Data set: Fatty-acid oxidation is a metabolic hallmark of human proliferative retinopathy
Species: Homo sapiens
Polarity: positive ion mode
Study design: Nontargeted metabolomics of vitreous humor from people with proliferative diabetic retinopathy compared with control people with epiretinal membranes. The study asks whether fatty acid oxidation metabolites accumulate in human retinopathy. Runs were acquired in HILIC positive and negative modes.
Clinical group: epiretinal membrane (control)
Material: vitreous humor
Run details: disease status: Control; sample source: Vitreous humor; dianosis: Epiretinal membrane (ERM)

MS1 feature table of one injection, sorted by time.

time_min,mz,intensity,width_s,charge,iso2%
2.45,253.162,2.9e5,4,-,-
2.45,121.101,2.9e5,6,-,-
2.45,250.178,2.5e5,2,-,-
2.45,135.117,2.2e5,3,-,-
2.45,133.101,2.2e5,3,-,-
2.45,151.148,2.2e5,2,-,-
2.45,438.379,2.1e5,3,-,-
2.45,81.070,2.1e5,3,-,-
2.45,129.091,1.8e5,3,-,-
2.45,240.196,1.8e5,2,-,-
2.45,147.117,1.8e5,4,-,-
2.45,123.117,1.8e5,8,-,-
2.45,258.206,1.5e5,3,-,-
2.45,165.127,1.5e5,5,-,-
2.45,179.143,1.4e5,5,-,-
2.45,97.101,1.4e5,3,-,-
2.45,197.154,1.4e5,5,-,-
2.45,229.193,1.2e5,2,-,-
2.45,267.159,1.1e5,6,-,-
2.45,426.358,1.1e5,2,-,-
2.45,424.363,1.1e5,12,-,-
2.45,165.164,1.0e5,3,-,-
2.45,181.159,1.0e5,3,-,-
2.45,225.149,9.9e4,10,-,-
2.45,161.133,9.7e4,5,-,-
2.45,163.148,9.3e4,4,-,-
2.45,200.972,8.6e4,37,-,-
2.45,203.179,8.4e4,3,-,-
2.45,237.185,7.7e4,3,-,-
2.45,245.175,7.4e4,2,-,-
2.45,113.096,7.2e4,5,-,-
2.45,105.070,6.3e4,4,-,-
2.45,210.185,6.2e4,4,-,-
2.45,223.169,5.1e4,4,-,-
2.45,267.141,4.9e4,4,-,-
2.45,178.991,4.7e4,9,-,-
2.46,214.180,7.2e5,3,1,-
2.46,144.138,6.8e5,3,-,-
2.46,251.146,4.4e5,4,1,-
2.46,208.170,3.2e5,3,-,-
2.46,180.175,1.9e5,2,-,-
2.46,188.067,1.1e5,4,-,-
2.46,227.164,1.1e5,4,-,-
2.46,289.249,9.7e4,2,-,-
2.46,157.086,9.7e4,11,-,-
2.46,170.154,9.6e4,4,-,-
2.46,231.072,7.5e4,4,-,-
2.46,93.070,7.4e4,6,-,-
2.46,137.133,6.4e4,14,-,-
2.46,121.065,5.8e4,14,-,-
2.46,387.274,5.7e4,5,-,-
2.46,365.106,4.7e4,10,-,-
2.47,200.164,8.6e5,3,1,-
2.47,183.138,1.9e5,4,-,-
2.47,272.258,1.8e5,3,-,-
2.47,116.107,1.4e5,6,-,-
2.47,203.091,9.8e4,9,-,-
2.47,237.131,9.2e4,3,-,-
2.47,184.170,7.5e4,5,-,-
2.47,191.128,7.5e4,4,-,-
2.47,213.149,4.7e4,14,-,-
2.47,73.065,7.0e5,6,-,-
2.47,194.154,8.0e4,5,-,-
2.47,149.117,6.9e4,5,-,-
2.47,224.989,6.6e4,28,-,-
2.47,229.142,4.6e4,13,-,-
2.48,207.159,9.6e5,5,1,35
2.48,230.085,6.6e5,3,1,-
2.48,218.154,5.6e5,3,1,-
2.48,230.175,3.5e5,4,1,-
2.48,131.107,2.9e5,6,-,-
2.48,343.188,5.6e4,3,-,-
2.50,156.138,4.0e5,5,1,-
2.50,244.227,8.1e4,3,-,-
2.51,186.149,9.4e4,16,-,-
2.51,234.149,8.7e4,4,-,-
2.51,174.149,6.5e4,4,-,-
2.52,198.149,6.6e5,6,1,-
2.52,85.076,2.8e5,2,-,-
2.52,160.097,5.8e4,5,-,-
2.52,174.051,4.6e4,7,-,-
2.53,216.159,1.4e5,5,-,-
2.53,394.223,6.6e4,5,-,-
2.54,242.175,1.6e5,6,-,-
2.54,204.138,1.2e5,5,-,-
2.56,220.133,8.5e4,6,-,-
2.57,158.118,1.1e5,40,-,-
2.58,102.091,3.7e5,7,-,-
2.58,85.076,2.6e5,3,-,-
2.58,81.045,1.7e5,3,-,-
2.58,173.117,9.6e4,8,-,-
2.58,316.158,5.9e4,8,-,-
2.59,157.086,5.7e4,5,-,-
2.59,383.093,5.7e4,18,-,-
2.60,366.067,2.0e5,18,1,-
2.60,173.137,1.4e5,7,-,-
2.60,240.159,7.0e4,17,-,-
2.60,184.133,2.5e5,9,1,-
2.60,202.144,5.7e4,9,-,-
2.60,163.042,5.1e4,10,-,-
2.61,192.050,2.7e5,23,-,-
2.61,171.153,5.9e4,6,-,-
2.62,141.041,7.5e5,37,-,-
2.62,105.034,8.2e4,13,-,-
2.62,537.165,5.1e4,146,-,-
2.63,181.053,1.2e5,10,-,-
2.63,172.146,7.8e4,7,-,-
2.64,184.047,3.8e5,61,-,-
2.64,228.160,4.8e4,9,-,-
2.66,89.071,1.3e5,46,-,-
2.66,207.059,1.2e5,18,-,-
2.66,348.056,8.9e4,19,-,-
2.66,157.086,5.0e4,4,-,-
2.67,384.077,3.0e5,11,-,-
2.67,99.055,8.1e4,10,-,-
2.67,330.046,5.6e4,18,-,-
2.67,142.123,2.1e5,13,-,-
2.67,174.040,1.6e5,24,-,-
2.67,214.084,9.2e4,14,-,-
2.67,347.954,8.8e4,25,-,-
2.67,180.065,5.3e4,12,-,-
2.68,85.076,1.9e5,3,-,-
2.69,173.165,4.7e4,6,-,-
2.70,216.196,1.0e5,8,-,-
2.70,171.102,7.9e4,10,-,-
2.71,210.061,1.1e5,28,-,-
2.71,152.107,8.0e4,10,-,-
2.72,170.118,8.8e5,11,1,-
2.72,242.126,2.0e5,9,-,-
2.72,245.174,1.5e5,9,-,-
2.72,167.020,5.3e4,26,-,-
2.73,273.169,5.6e5,10,1,-
2.73,299.149,2.3e5,15,-,-
2.73,199.168,1.9e5,9,-,-
2.73,124.112,7.9e4,11,-,-
2.73,214.085,7.4e4,5,-,-
2.74,255.158,5.8e4,12,-,-
2.74,135.080,7.2e5,16,1,-
2.74,188.128,1.1e5,12,-,-
2.74,147.065,8.3e4,14,-,-
2.74,214.084,7.8e4,13,-,-
2.74,298.274,4.7e4,8,-,-
2.74,471.379,4.6e4,7,-,-
2.75,144.102,9.4e4,14,-,-
2.75,186.137,6.3e4,9,-,-
2.75,288.038,5.1e4,25,-,-
2.76,85.076,2.2e5,3,-,-
2.76,129.055,1.6e5,17,-,-
2.76,272.162,7.3e4,9,-,-
2.77,165.076,3.0e5,13,-,-
2.77,269.157,7.3e4,49,-,-
2.77,157.134,6.8e4,9,-,-
2.77,258.170,6.0e4,25,-,-
2.77,305.115,5.2e4,13,-,-
2.80,251.185,9.0e4,17,-,-
2.81,123.080,1.8e5,7,-,-
2.82,179.128,9.6e4,15,-,-
2.84,177.039,6.3e4,15,-,-
2.85,193.144,2.3e5,15,1,-
2.86,85.076,5.2e5,4,-,-
2.86,110.071,1.1e5,7,-,-
2.86,146.048,4.6e4,5,-,-
2.88,81.045,2.0e5,4,-,-
2.88,125.071,7.2e4,16,-,-
2.88,171.102,5.8e4,6,-,-
2.88,215.125,6.4e4,16,-,-
2.88,246.080,6.3e4,14,-,-
2.90,156.102,1.5e5,15,-,-
2.91,214.085,8.2e4,12,-,-
2.92,271.173,7.0e4,14,-,-
2.92,392.012,6.7e4,14,-,-
2.93,410.023,4.7e4,19,-,-
2.95,217.107,6.3e5,15,-,-
2.95,199.063,6.3e4,16,-,-
2.95,171.102,5.8e4,11,-,-
2.97,181.053,1.3e5,17,-,-
2.97,353.215,8.2e4,15,-,-
2.97,214.084,8.1e4,16,-,-
2.98,190.126,5.6e4,12,-,-
2.99,127.050,3.6e5,21,-,-
2.99,234.097,6.9e4,11,-,-
3.00,196.091,1.7e5,10,-,-
3.00,259.093,6.8e4,20,-,-
3.01,85.076,2.8e5,2,-,-
3.01,110.071,6.2e4,7,-,-
3.03,142.086,7.8e4,17,-,-
3.05,85.076,3.0e5,2,-,-
3.06,197.129,8.9e4,15,-,-
3.06,372.129,4.6e4,21,-,-
3.07,199.169,4.8e4,8,-,-
3.08,186.113,4.6e4,19,-,-
3.08,211.144,3.3e5,17,-,-
3.11,165.112,1.1e5,16,-,-
3.11,277.118,6.7e4,17,-,-
3.14,85.076,5.5e5,2,-,-
3.14,123.080,3.1e5,9,-,-
3.15,115.039,6.4e4,22,-,-
3.15,214.094,9.5e4,5,-,-
3.16,133.050,8.2e4,21,-,-
3.17,214.085,6.9e4,4,-,-
